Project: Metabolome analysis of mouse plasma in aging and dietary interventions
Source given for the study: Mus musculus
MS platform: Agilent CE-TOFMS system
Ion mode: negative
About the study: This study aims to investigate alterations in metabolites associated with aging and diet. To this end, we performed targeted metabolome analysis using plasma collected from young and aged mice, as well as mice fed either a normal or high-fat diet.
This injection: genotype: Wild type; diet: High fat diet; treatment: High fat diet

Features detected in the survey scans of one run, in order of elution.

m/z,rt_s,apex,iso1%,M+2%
58.553,1128,3.4e3,-,-
120.804,1128,2.8e3,-,-
294.981,1128,1.9e3,-,-
121.483,1128,1.8e3,-,-
118.907,1128,1.5e3,-,-
120.689,1129,3.1e3,-,-
60.817,1129,2.8e3,-,-
150.043,1129,1.4e3,-,-
118.116,1130,2.0e3,-,-
121.836,1130,1.3e3,-,-
92.379,1130,2.9e3,-,-
194.983,1130,2.6e3,-,-
60.392,1131,4.6e3,-,-
60.672,1131,3.3e3,-,-
123.993,1132,1.9e3,-,-
118.628,1132,1.7e3,-,-
118.059,1132,1.8e3,-,-
119.962,1134,6.5e3,-,-
61.244,1134,2.3e3,-,-
61.226,1134,2.2e3,-,-
61.445,1134,1.9e3,-,-
118.723,1134,1.7e3,-,-
121.521,1134,1.7e3,-,-
61.623,1134,1.7e3,-,-
121.771,1134,1.4e3,-,-
121.252,1135,2.2e3,-,-
121.201,1135,2.2e3,-,-
61.755,1135,1.6e3,-,-
72.997,1135,1.4e3,-,-
120.242,1136,6.1e3,-,-
144.991,1136,2.1e3,-,-
106.025,1136,2.0e3,-,-
124.040,1136,1.8e3,-,-
61.700,1136,1.5e3,-,-
65.998,1136,1.4e3,-,-
682.019,1136,1.4e3,-,-
92.582,1136,1.6e3,-,-
121.804,1136,1.5e3,-,-
60.184,1137,6.7e3,-,-
106.021,1139,1.6e3,-,-
134.044,1139,3.0e3,-,-
61.089,1139,3.0e3,-,-
118.229,1139,2.1e3,-,-
92.560,1139,1.8e3,-,-
118.539,1139,1.8e3,-,-
123.993,1139,1.7e3,-,-
121.727,1139,1.5e3,-,-
121.137,1140,2.7e3,-,-
61.563,1140,1.7e3,-,-
118.926,1141,1.7e3,-,-
60.283,1141,5.6e3,-,-
61.163,1141,2.4e3,-,-
144.991,1143,2.1e3,-,-
121.560,1143,1.7e3,-,-
121.617,1143,1.7e3,-,-
150.047,1143,1.4e3,-,-
121.342,1143,2.0e3,-,-
61.618,1143,1.6e3,-,-
118.590,1144,1.8e3,-,-
106.025,1144,1.7e3,-,-
194.988,1145,2.7e3,-,-
144.995,1145,2.1e3,-,-
106.021,1145,1.8e3,-,-
120.951,1146,2.5e3,-,-
94.992,1146,1.8e3,-,-
121.797,1146,1.5e3,-,-
60.206,1147,6.3e3,-,-
61.764,1147,1.5e3,-,-
92.425,1147,2.4e3,-,-
118.236,1148,1.9e3,-,-
121.528,1148,1.8e3,-,-
682.030,1148,1.5e3,-,-
119.987,1149,6.2e3,-,-
58.651,1149,3.7e3,-,-
118.628,1149,1.7e3,-,-
60.224,1150,6.2e3,-,-
92.190,1151,4.6e3,-,-
61.436,1151,1.8e3,-,-
61.874,1151,1.4e3,-,-
60.184,1152,6.7e3,-,-
58.914,1152,4.0e3,-,-
92.290,1153,3.7e3,-,-
61.399,1153,2.1e3,-,-
117.971,1153,1.6e3,-,-
120.172,1153,7.2e3,-,-
60.166,1153,6.8e3,-,-
61.536,1153,1.8e3,-,-
60.202,1154,6.5e3,-,-
58.829,1154,4.1e3,-,-
152.059,1154,1.9e3,-,-
106.025,1154,1.8e3,-,-
60.500,1155,4.0e3,-,-
61.354,1155,2.0e3,-,-
120.254,1157,5.8e3,-,-
58.865,1157,4.1e3,-,-
58.537,1157,3.0e3,-,-
118.596,1157,1.7e3,-,-
65.997,1157,1.5e3,-,-
120.184,1158,7.0e3,-,-
61.682,1159,1.6e3,-,-
150.043,1159,1.3e3,-,-
194.984,1159,2.3e3,-,-
236.074,1159,1.6e3,-,-
60.184,1161,6.9e3,-,-
120.536,1161,3.7e3,-,-
61.490,1161,1.9e3,-,-
106.021,1161,1.8e3,-,-
118.641,1161,1.7e3,-,-
60.319,1162,5.4e3,-,-
118.084,1162,1.8e3,-,-
150.048,1162,1.5e3,-,-
60.863,1164,2.7e3,-,-
121.291,1164,2.2e3,-,-
58.740,1165,4.1e3,-,-
120.823,1165,2.7e3,-,-
61.222,1165,2.2e3,-,-
123.992,1165,1.7e3,-,-
91.035,1166,1.6e3,-,-
61.244,1167,2.2e3,-,-
118.932,1167,1.8e3,-,-
121.534,1167,1.6e3,-,-
77.022,1167,1.5e3,-,-
121.726,1167,1.5e3,-,-
120.830,1167,2.7e3,-,-
121.598,1167,1.6e3,-,-
344.977,1167,1.4e3,-,-
118.223,1168,2.0e3,-,-
120.172,1169,7.4e3,-,-
60.166,1169,7.0e3,-,-
61.326,1169,2.0e3,-,-
89.027,1169,1.4e3,-,-
120.701,1170,3.0e3,-,-
106.025,1170,2.1e3,-,-
61.568,1170,1.7e3,-,-
60.355,1171,5.0e3,-,-
58.937,1171,4.6e3,-,-
94.015,1171,4.5e3,-,-
124.035,1171,1.8e3,-,-
61.500,1172,1.8e3,-,-
61.541,1172,1.7e3,-,-
60.745,1173,3.1e3,-,-
61.664,1173,1.6e3,-,-
121.932,1173,1.3e3,-,-
144.991,1173,2.3e3,-,-
121.316,1173,2.1e3,-,-
92.514,1173,2.0e3,-,-
682.025,1173,1.5e3,-,-
121.624,1174,1.6e3,-,-
121.656,1175,1.5e3,-,-
72.994,1175,1.4e3,-,-
58.971,1176,4.3e3,-,-
118.920,1176,1.6e3,-,-
61.171,1177,2.4e3,-,-
58.887,1178,3.9e3,-,-
286.059,1178,2.4e3,-,-
94.991,1178,1.7e3,-,-
94.015,1179,4.6e3,-,-
58.838,1179,4.1e3,-,-
61.737,1179,1.4e3,-,-
75.980,1179,2.5e3,-,-
92.268,1181,4.4e3,-,-
60.917,1181,2.6e3,-,-
106.021,1181,1.7e3,-,-
58.634,1183,4.1e3,-,-
194.988,1183,2.5e3,-,-
65.998,1183,1.4e3,-,-
60.410,1183,4.6e3,-,-
121.945,1183,1.4e3,-,-
92.313,1184,3.3e3,-,-
144.991,1184,2.1e3,-,-
123.990,1184,1.6e3,-,-
94.018,1185,4.1e3,-,-
58.677,1185,4.0e3,-,-
118.053,1185,2.0e3,-,-
121.688,1186,1.5e3,-,-
60.184,1187,7.1e3,-,-
120.242,1187,5.5e3,-,-
58.589,1187,3.4e3,-,-
61.090,1189,3.0e3,-,-
61.966,1189,1.3e3,-,-
344.976,1189,1.4e3,-,-
66.001,1190,1.5e3,-,-
120.702,1191,3.2e3,-,-
120.958,1191,2.4e3,-,-
123.994,1191,1.6e3,-,-
60.600,1191,3.7e3,-,-
134.047,1191,2.6e3,-,-
106.025,1191,1.7e3,-,-
89.027,1191,1.6e3,-,-
121.175,1193,2.4e3,-,-
92.671,1193,1.5e3,-,-
92.336,1194,3.3e3,-,-
60.641,1194,3.3e3,-,-
61.408,1194,1.9e3,-,-
61.554,1194,1.7e3,-,-
60.184,1195,6.6e3,-,-
122.042,1195,2.9e3,-,-
121.971,1195,1.4e3,-,-
61.536,1195,1.6e3,-,-
61.655,1196,1.6e3,-,-
